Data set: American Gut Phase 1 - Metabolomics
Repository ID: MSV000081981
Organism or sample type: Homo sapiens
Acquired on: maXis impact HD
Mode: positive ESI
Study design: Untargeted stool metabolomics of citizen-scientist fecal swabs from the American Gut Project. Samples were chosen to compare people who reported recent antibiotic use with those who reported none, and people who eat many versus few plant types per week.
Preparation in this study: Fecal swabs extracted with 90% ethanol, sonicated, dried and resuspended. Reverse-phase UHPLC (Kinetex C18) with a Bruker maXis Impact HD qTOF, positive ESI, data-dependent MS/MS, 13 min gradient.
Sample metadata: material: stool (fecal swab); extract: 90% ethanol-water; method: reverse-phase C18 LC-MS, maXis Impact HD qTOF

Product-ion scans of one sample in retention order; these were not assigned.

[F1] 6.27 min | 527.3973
<mz>89.0590 133.0862 227.2004 228.2037 509.3681 510.3727 527.3981</mz>
<RelativeIntensity>3.0 3.4 100.0 15.3 14.3 4.2 5.2</RelativeIntensity>

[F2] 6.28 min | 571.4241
<mz>89.0594 133.0857 227.2005 228.2040 553.3948 554.3981 571.4236</mz>
<RelativeIntensity>3.7 3.9 100.0 16.1 14.7 4.6 9.1</RelativeIntensity>

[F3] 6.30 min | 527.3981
<mz>89.0595 133.0856 227.2003 228.2037 509.3678 510.3712 527.3985</mz>
<RelativeIntensity>3.1 4.0 100.0 15.9 14.9 4.3 5.1</RelativeIntensity>

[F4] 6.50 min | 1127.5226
<mz>129.0682 135.1147 161.1298 169.0922 171.1140 199.1516 209.1256 386.2868 585.3552 705.4146 707.3741 767.4001 768.4066 825.4222 827.4074 828.4490 885.4663 887.4384 888.4384 945.4730 947.4675 948.4675 950.5062 1005.5369 1006.4996 1007.4841 1008.4979 1065.5355 1067.4866 1068.5137 1069.5444 1123.5939 1124.5405 1125.4647 1125.5490 1127.5308</mz>
<RelativeIntensity>3.1 5.7 4.3 3.6 3.7 3.2 3.5 3.0 3.7 4.2 8.4 7.3 4.3 3.3 6.2 4.4 5.2 13.7 8.3 4.9 10.7 5.9 3.2 3.4 3.2 6.7 4.2 5.2 9.6 6.6 3.2 3.9 3.9 3.2 36.9 100.0</RelativeIntensity>

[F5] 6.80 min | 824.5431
<mz>255.2322 256.2362 257.2390 595.3306 820.5964 824.5444</mz>
<RelativeIntensity>3.7 3.3 1.4 2.5 2.2 100.0</RelativeIntensity>

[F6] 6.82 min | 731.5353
<mz>89.0595 133.0851 255.2320 256.2354 713.5050 731.5349</mz>
<RelativeIntensity>4.8 6.6 100.0 15.4 5.2 15.5</RelativeIntensity>

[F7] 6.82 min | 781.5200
<mz>779.5135 781.5212</mz>
<RelativeIntensity>100.0 10.3</RelativeIntensity>

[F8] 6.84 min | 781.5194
<mz>779.5131 781.5201</mz>
<RelativeIntensity>100.0 10.6</RelativeIntensity>

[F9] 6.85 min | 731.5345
<mz>89.0597 133.0858 255.2320 256.2350 713.5054 731.5355</mz>
<RelativeIntensity>4.6 6.4 100.0 16.8 5.9 16.5</RelativeIntensity>

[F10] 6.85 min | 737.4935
<mz>735.4875 737.4929</mz>
<RelativeIntensity>100.0 10.1</RelativeIntensity>

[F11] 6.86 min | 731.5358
<mz>89.0597 133.0853 255.2317 256.2350 713.5068 731.5358</mz>
<RelativeIntensity>5.2 6.3 100.0 17.1 6.2 17.8</RelativeIntensity>

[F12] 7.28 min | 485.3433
<mz>85.1010 89.0578 97.0999 99.0408 109.0999 135.1180 160.1134 168.1040 173.9987 177.1144 179.1046 227.1953 249.0894 276.1448 277.2122 336.0896 427.3260 457.2204 482.3293 483.3261 485.3448</mz>
<RelativeIntensity>7.2 5.6 10.3 5.1 5.4 6.5 4.4 7.0 7.5 10.7 8.6 4.2 4.2 7.5 6.1 4.7 4.2 6.1 5.1 4.4 100.0</RelativeIntensity>

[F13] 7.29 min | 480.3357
<mz>85.1015 87.0412 89.0566 133.0858 134.0909 153.0871 172.0298 175.0930 177.1138 193.1107 215.1790 239.2399 241.1574 245.1310 261.2191 269.2422 283.1772 283.2630 284.2636 285.2768 311.2967 337.1374 339.2954 340.9706 395.0787 395.2319 396.0869 417.3314 453.2369 477.3210 480.3422</mz>
<RelativeIntensity>18.5 25.2 85.2 48.9 19.3 11.9 17.0 17.0 40.7 19.3 13.3 19.3 23.0 14.8 17.8 16.3 19.3 64.5 33.3 16.3 20.8 11.9 26.7 15.6 17.8 11.9 14.8 20.8 15.6 11.9 100.0</RelativeIntensity>

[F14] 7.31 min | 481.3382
<mz>89.0595 133.0858 177.1138 221.1404 239.2334 283.2631 284.2664 479.3330</mz>
<RelativeIntensity>19.4 16.1 4.5 3.7 4.4 100.0 18.8 13.4</RelativeIntensity>

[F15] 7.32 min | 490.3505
<mz>87.0444 89.0592 103.0390 133.0818 171.1330 239.2372 283.2639 284.2653 487.3172 488.2965</mz>
<RelativeIntensity>3.2 13.5 4.6 7.7 4.5 5.2 100.0 25.1 3.0 9.0</RelativeIntensity>

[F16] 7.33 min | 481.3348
<mz>87.0443 89.0589 95.0863 133.0851 177.1105 221.1377 283.2629 284.2657 285.2719</mz>
<RelativeIntensity>4.2 21.6 3.4 18.3 13.1 4.9 100.0 20.8 4.9</RelativeIntensity>

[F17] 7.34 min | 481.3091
<mz>89.0591 133.0851 177.1124 221.1357 239.2329 283.2629 284.2666 481.3083</mz>
<RelativeIntensity>16.4 21.7 11.8 4.2 4.0 94.7 21.1 100.0</RelativeIntensity>

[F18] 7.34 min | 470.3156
<mz>89.0573 95.0844 133.0874 144.0779 188.1037 239.2377 283.2626 284.2664 470.3208</mz>
<RelativeIntensity>3.1 4.4 7.9 3.6 3.2 10.8 100.0 20.2 6.7</RelativeIntensity>

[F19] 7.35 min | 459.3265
<mz>87.0428 89.0594 131.0718 133.0855 177.1111 199.1227 239.2403 283.2628 284.2652 285.2737</mz>
<RelativeIntensity>4.0 23.3 3.7 29.9 9.7 3.2 4.3 100.0 21.7 3.7</RelativeIntensity>

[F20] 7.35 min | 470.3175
<mz>85.1004 89.0603 95.0831 133.0855 166.0896 239.2367 283.2636 284.2651 470.3123</mz>
<RelativeIntensity>3.0 5.3 3.6 8.3 3.3 7.4 100.0 21.4 4.7</RelativeIntensity>

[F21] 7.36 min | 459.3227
<mz>87.0424 89.0590 95.0849 133.0856 177.1108 265.1653 283.2627 284.2667</mz>
<RelativeIntensity>4.2 25.7 3.4 18.3 12.5 3.5 100.0 22.8</RelativeIntensity>

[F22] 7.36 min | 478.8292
<mz>89.0590 133.0842 177.1097 221.1503 239.2369 283.2639 284.2664 285.2733 470.8114</mz>
<RelativeIntensity>11.0 13.3 3.6 4.0 6.2 100.0 9.1 4.0 4.0</RelativeIntensity>

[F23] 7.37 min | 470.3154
<mz>81.0686 85.1015 89.0582 133.0849 166.0892 177.1134 210.1169 221.1363 239.2356 283.2628 284.2679 285.2679 351.2010 470.3216</mz>
<RelativeIntensity>3.9 3.6 6.2 6.4 4.1 3.8 4.1 3.3 11.1 100.0 17.3 3.8 4.2 5.2</RelativeIntensity>

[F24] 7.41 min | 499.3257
<mz>80.0562 89.0625 99.0434 103.0724 111.1150 121.0813 124.0771 133.0821 141.1548 166.0879 168.1052 177.1113 185.1327 191.1792 203.1383 221.1323 234.9844 237.9730 245.0488 256.2363 261.2567 283.2522 290.0728 310.9320 350.2279 377.6557 379.2495 437.2233 437.2587 441.3136 453.3360 465.1745 475.7820 497.3451 497.8122 499.3234</mz>
<RelativeIntensity>4.1 2.9 3.2 2.8 2.9 2.4 2.1 2.6 3.1 3.5 4.2 6.1 2.1 2.5 1.7 2.8 3.4 1.7 2.5 1.7 1.7 3.4 2.3 1.8 2.1 2.0 2.6 2.4 3.4 3.4 3.9 2.2 2.0 14.4 2.9 100.0</RelativeIntensity>

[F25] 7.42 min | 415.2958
<mz>81.0688 83.0829 87.0416 89.0577 95.0866 97.0648 107.0699 111.0988 123.1116 133.0816 162.0658 177.1045 178.1010 178.1175 183.1755 221.1383 230.0600 235.2431 238.1923 239.2304 240.2425 283.2189 283.2622 284.0134 284.2667 285.2636 286.2374 290.8395 305.1521 311.3004 391.2479 397.4253 412.7645 413.3432</mz>
<RelativeIntensity>4.9 6.6 5.7 20.8 8.6 7.7 6.2 7.7 10.8 5.5 7.9 13.5 4.6 6.0 7.1 7.7 5.1 11.3 3.5 7.1 6.0 4.9 100.0 4.0 21.2 3.8 4.0 5.3 4.4 3.5 4.6 6.4 11.0 3.5</RelativeIntensity>

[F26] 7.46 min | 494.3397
<mz>80.0517 89.0584 98.9850 107.0679 117.0909 133.0607 133.0860 155.1036 177.1153 208.1266 210.0300 211.1989 254.1360 255.2340 256.2281 283.0045 283.2630 284.2654 291.2774 309.2810 310.2814 315.3083 415.2539 491.4117 492.3842</mz>
<RelativeIntensity>5.5 20.3 6.6 5.2 5.3 4.8 7.7 6.1 4.8 4.3 5.3 3.9 3.2 7.4 7.4 4.8 100.0 25.3 4.0 50.6 3.2 4.3 4.5 3.9 5.0</RelativeIntensity>

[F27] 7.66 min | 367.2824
<mz>121.0974 147.1173 243.2082 254.1037 261.1872 309.1586 326.9238 355.0818 367.2861</mz>
<RelativeIntensity>8.4 7.9 7.1 6.4 5.1 6.1 8.6 7.1 100.0</RelativeIntensity>

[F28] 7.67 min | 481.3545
<mz>85.0997 103.0347 117.0559 117.0877 125.1328 166.0910 177.1093 283.2534 289.2378 311.2897 320.2607 359.2420 361.2740 362.2231 364.3283 376.2044 464.3851 474.8100 479.2474 479.3120</mz>
<RelativeIntensity>72.7 100.0 90.9 84.8 69.7 69.7 51.5 75.7 69.7 69.7 100.0 60.6 78.8 100.0 54.5 48.5 78.8 57.5 72.7 63.6</RelativeIntensity>

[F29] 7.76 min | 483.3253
<mz>81.0683 98.9846 135.1145 145.9593 148.1164 149.0147 170.0396 177.1169 209.1570 210.1525 213.1629 228.1707 247.1690 255.0778 267.0826 300.0638 311.2586 314.2689 347.1776 351.8060 361.3210 362.3120 385.0265 388.0320 421.3352 425.3675 440.2270 445.3083 465.3880 480.3776 481.3492 481.4339 481.6804 483.3310</mz>
<RelativeIntensity>2.6 2.9 3.8 4.0 2.8 3.4 3.8 6.0 2.6 5.1 2.5 5.5 2.8 3.8 3.7 4.0 3.1 2.6 2.5 3.5 3.8 4.3 2.8 4.4 6.9 3.8 2.9 3.7 4.7 2.6 60.6 2.6 2.9 100.0</RelativeIntensity>

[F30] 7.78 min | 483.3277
<mz>84.0850 102.0699 117.0906 186.1077 193.1508 227.1311 227.2051 240.8853 263.7696 295.2500 311.7816 351.1930 361.3077 362.3105 363.1743 385.1919 401.1910 413.1742 419.2006 421.3272 423.9597 435.3514 445.4062 480.3280 480.8431 481.2835 481.3527 481.4575 483.3293</mz>
<RelativeIntensity>5.2 7.0 5.2 5.9 5.4 6.3 4.1 4.1 4.3 4.8 4.8 6.6 4.5 4.5 5.0 4.8 7.3 4.3 5.4 3.9 3.6 3.6 5.0 8.4 3.9 6.1 83.7 3.6 100.0</RelativeIntensity>
